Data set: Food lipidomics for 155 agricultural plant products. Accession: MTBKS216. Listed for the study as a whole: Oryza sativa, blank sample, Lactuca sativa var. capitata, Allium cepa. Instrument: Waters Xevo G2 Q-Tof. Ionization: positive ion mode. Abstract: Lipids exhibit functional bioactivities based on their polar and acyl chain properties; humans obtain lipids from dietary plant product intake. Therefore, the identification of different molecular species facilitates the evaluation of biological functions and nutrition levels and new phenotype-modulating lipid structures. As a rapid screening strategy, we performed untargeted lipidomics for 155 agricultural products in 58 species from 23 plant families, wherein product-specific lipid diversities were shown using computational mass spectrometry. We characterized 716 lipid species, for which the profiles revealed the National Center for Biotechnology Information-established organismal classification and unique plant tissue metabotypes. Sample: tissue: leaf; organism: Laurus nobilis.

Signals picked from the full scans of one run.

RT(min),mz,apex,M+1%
11.40,1075.957,5.1e2,-
11.40,429.375,4.4e2,-
11.40,129.106,4.0e2,-
11.40,1040.015,4.9e2,-
11.40,114.092,4.0e2,-
11.40,1088.788,3.8e2,-
11.41,1075.990,5.1e2,-
11.41,151.126,5.0e2,-
11.41,1036.964,9.6e2,-
11.41,1008.942,9.2e2,-
11.41,1039.993,8.7e2,-
11.41,999.970,6.7e2,-
11.42,892.886,7.4e2,-
11.42,1047.969,6.6e2,-
11.42,167.032,5.5e2,-
11.42,894.538,4.5e2,-
11.43,248.163,4.6e2,-
11.43,1071.826,7.2e2,-
11.44,427.378,7.6e2,-
11.44,872.579,6.6e2,-
11.44,171.144,6.6e2,-
11.44,1075.978,4.3e2,-
11.44,796.727,3.8e2,-
11.45,890.885,1.8e3,-
11.45,147.932,1.3e3,-
11.45,139.123,5.6e2,-
11.45,1197.108,5.6e2,-
11.45,445.368,4.9e2,-
11.45,1034.949,1.7e3,-
11.46,1196.122,2.0e3,-
11.46,891.891,1.3e3,62
11.46,871.563,8.5e2,-
11.46,892.921,4.0e2,-
11.46,169.136,7.1e2,-
11.46,392.284,5.2e2,-
11.47,891.877,1.1e3,-
11.47,690.501,6.2e2,-
11.47,1276.099,4.9e2,56
11.47,427.370,4.8e2,-
11.48,199.166,3.7e2,-
11.49,1195.120,1.5e3,-
11.49,1073.797,1.1e3,-
11.49,1052.958,4.0e2,-
11.50,1074.815,6.3e2,52
11.50,934.914,5.1e2,-
11.50,1253.196,3.9e2,-
11.50,391.283,2.3e3,-
11.50,427.387,5.4e2,-
11.50,233.156,4.1e2,-
11.50,1072.810,4.0e2,-
11.50,688.479,3.9e2,-
11.51,933.875,4.6e2,-
11.51,1195.091,8.6e2,-
11.51,1074.797,7.7e2,-
11.51,995.948,4.4e2,-
11.52,932.914,2.6e3,-
11.52,1025.981,1.1e3,48
11.52,985.936,1.0e3,-
11.52,427.378,6.5e2,-
11.52,142.124,4.5e2,-
11.52,392.288,4.0e2,-
11.52,1277.076,4.0e2,-
11.53,1071.802,7.3e2,-
11.53,1012.967,5.3e2,-
11.54,954.919,2.1e3,-
11.54,149.931,1.1e3,-
11.54,1009.944,1.1e3,-
11.54,1049.956,6.2e2,-
11.54,934.925,5.8e2,-
11.55,954.903,2.5e3,65
11.55,1011.957,6.4e2,-
11.55,1072.793,5.7e2,-
11.55,690.506,4.9e2,-
11.55,1301.113,4.2e2,-
11.56,209.080,4.0e2,-
11.56,933.921,1.7e3,34
11.56,1024.969,1.7e3,-
11.56,1276.104,9.5e2,-
11.56,171.149,8.2e2,-
11.56,997.958,6.2e2,-
11.56,890.897,4.5e2,-
11.56,125.106,3.8e2,-
11.57,1008.947,1.6e3,73
11.57,392.293,5.4e2,-
11.57,1052.961,3.8e2,-
11.57,338.332,4.2e2,-
11.58,1275.095,1.3e3,-
11.58,1009.937,1.1e3,-
11.58,188.958,7.6e2,-
11.58,128.107,4.9e2,-
11.59,1275.107,1.2e3,-
11.59,149.026,1.0e3,-
11.59,1010.965,6.1e2,76
11.59,301.216,5.2e2,-
11.59,996.977,4.7e2,-
11.60,688.491,4.5e2,-
11.60,1277.112,6.3e2,-
11.60,279.158,4.4e2,-
11.60,1049.965,4.2e2,-
11.60,714.510,4.1e2,-
11.61,125.112,6.4e2,-
11.62,147.924,4.6e2,-
11.62,1114.034,3.8e2,-
11.63,450.357,6.7e2,-
11.63,139.122,4.3e2,-
11.63,1064.999,4.7e2,-
11.64,982.912,1.9e3,-
11.64,171.147,6.6e2,-
11.64,1036.976,5.6e2,-
11.64,207.160,5.1e2,-
11.64,114.091,4.3e2,-
11.64,167.032,5.8e2,-
11.65,169.136,9.8e2,-
11.66,392.284,4.8e2,-
11.66,983.941,1.1e3,-
11.66,188.958,8.4e2,-
11.67,183.151,5.0e2,-
11.67,427.379,4.9e2,-
11.67,170.130,1.1e3,-
11.67,183.148,4.8e2,-
11.67,129.105,5.8e2,-
11.68,1113.972,1.6e3,-
11.69,188.962,1.2e3,-
11.69,338.340,5.8e2,-
11.71,1113.011,2.5e3,93
11.71,167.033,4.4e2,-
11.72,279.162,4.0e2,-
11.73,392.289,6.1e2,-
11.73,1154.056,5.8e2,-
11.73,1037.995,5.1e2,-
11.74,984.966,6.6e2,-
11.74,1094.005,1.0e3,38
11.74,1027.885,1.0e3,51
11.74,1114.993,9.4e2,-
11.74,984.949,7.9e2,79
11.76,1027.930,1.7e3,-
11.76,1079.015,1.0e3,53
11.76,1043.885,6.1e2,65
11.76,1153.047,5.3e2,-
11.77,1036.976,1.1e3,61
11.77,1140.032,5.5e2,-
11.77,1029.934,5.0e2,-
11.77,767.736,4.9e2,-
11.77,1116.017,4.7e2,-
11.79,1114.834,2.6e3,43
11.79,749.691,1.9e3,56
11.79,190.961,9.0e2,-
11.79,1153.073,5.5e2,-
11.79,871.577,5.5e2,-
11.79,1069.902,5.4e2,-
11.79,904.885,5.1e2,-
11.81,1028.915,1.2e3,-
11.81,766.719,9.0e2,73
11.81,1106.005,6.6e2,33
11.81,1037.958,5.9e2,58
11.81,904.914,5.4e2,-
11.82,1137.852,2.1e3,77
11.82,1053.938,8.1e2,-
11.82,1120.038,6.0e2,-
11.82,1078.039,4.5e2,-
11.82,1062.999,4.4e2,-
11.84,1139.857,2.6e3,75
11.84,1077.018,1.0e3,-
11.84,1053.911,8.1e2,43
11.84,1165.073,4.5e2,-
11.85,1094.026,7.0e2,-
11.85,183.142,4.4e2,-
11.88,1076.996,1.0e3,-
11.88,1119.018,5.3e2,-
11.90,690.510,5.0e2,-
11.91,301.213,6.1e2,-
11.91,128.107,5.8e2,-
11.91,427.372,5.0e2,-
11.92,1113.844,7.2e2,-
11.93,392.287,8.4e2,-
11.93,1074.997,4.2e2,-
11.94,169.134,1.8e3,-
11.94,188.959,8.8e2,-
11.94,1052.013,7.3e2,-
11.94,151.122,6.3e2,-
11.94,233.149,4.9e2,-
11.95,1089.999,1.3e3,-
11.95,183.149,6.8e2,-
11.95,171.147,5.6e2,-
11.95,1137.834,5.5e2,-
11.96,872.579,7.6e2,-
11.97,207.159,4.5e2,-
11.97,139.122,5.0e2,-
11.97,169.126,4.7e2,-
11.98,1104.015,4.6e2,-
11.98,151.124,4.1e2,-
11.98,1026.988,2.0e3,-
11.98,1114.866,5.0e2,-
11.98,170.128,1.3e3,-
11.99,1106.006,6.5e2,-
11.99,1093.020,5.1e2,-
11.99,125.107,4.5e2,-
11.99,183.153,4.0e2,-
11.99,188.955,8.9e2,-
11.99,1095.001,5.5e2,-
